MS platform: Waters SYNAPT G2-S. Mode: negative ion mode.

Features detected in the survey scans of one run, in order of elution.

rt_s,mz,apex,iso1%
373,281.175,2.4e2,-
373,261.040,2.0e2,-
373,117.930,1.6e2,-
373,840.415,1.6e2,-
373,469.135,1.4e2,-
376,287.221,1.7e2,-
376,351.140,1.7e2,-
376,387.273,1.6e2,-
376,401.109,1.6e2,-
376,269.139,1.6e2,-
376,730.386,1.2e2,-
381,387.103,3.3e2,-
381,806.351,3.0e2,-
381,157.940,2.6e2,-
381,457.300,2.6e2,-
381,323.119,2.2e2,-
381,395.232,2.2e2,-
381,510.286,1.8e2,-
381,485.257,1.6e2,-
381,449.276,1.4e2,-
384,354.195,2.6e2,-
384,391.240,2.4e2,-
384,612.355,1.7e2,-
384,260.109,1.6e2,-
384,134.058,1.6e2,-
384,557.301,1.5e2,-
387,357.160,2.9e2,-
387,199.103,1.8e2,-
387,331.116,1.8e2,-
387,238.934,1.7e2,-
390,441.283,2.9e2,-
390,1065.563,2.9e2,-
390,354.141,2.8e2,-
390,377.150,1.7e2,-
393,267.147,3.0e2,-
393,168.038,2.5e2,-
393,240.029,2.5e2,-
393,354.210,2.4e2,-
393,243.182,2.3e2,-
393,171.074,2.1e2,-
393,585.330,2.0e2,-
393,281.103,2.0e2,-
393,129.947,1.9e2,-
393,433.170,1.7e2,-
393,171.111,1.5e2,-
396,1017.580,2.3e2,-
396,130.994,2.2e2,-
396,214.022,1.7e2,-
396,200.970,1.6e2,-
396,280.967,1.4e2,-
396,85.015,1.3e2,-
399,187.947,3.7e2,-
399,160.902,2.4e2,-
399,397.320,2.4e2,-
399,492.334,2.3e2,-
399,223.105,1.9e2,-
399,489.284,1.6e2,-
402,310.926,2.8e2,-
402,441.235,2.8e2,-
402,499.339,2.2e2,-
402,350.117,2.0e2,-
402,223.138,2.0e2,-
402,239.096,1.8e2,-
402,429.135,1.8e2,-
405,311.220,3.1e2,-
405,153.982,2.7e2,-
405,237.082,2.1e2,-
405,160.984,2.0e2,-
405,207.047,1.8e2,-
405,627.415,1.6e2,-
405,228.165,1.3e2,-
409,640.409,2.1e2,-
409,383.143,1.8e2,-
409,554.235,1.8e2,-
409,270.989,1.7e2,-
409,69.008,1.7e2,-
409,322.208,1.7e2,-
409,208.031,1.6e2,-
409,395.306,1.6e2,-
409,352.912,1.3e2,-
413,487.282,3.4e2,-
413,151.049,2.6e2,-
413,212.984,2.4e2,-
413,187.141,2.1e2,-
413,463.289,2.1e2,-
413,461.139,2.1e2,-
413,251.021,1.9e2,-
413,278.140,1.7e2,-
413,399.262,1.6e2,-
416,297.016,2.1e2,-
416,295.173,2.1e2,-
416,183.109,1.8e2,-
416,181.023,1.6e2,-
416,579.208,1.6e2,-
416,101.992,1.4e2,-
416,413.178,1.3e2,-
419,439.362,2.7e2,-
419,348.947,1.9e2,-
422,267.159,2.5e2,-
422,243.199,2.2e2,-
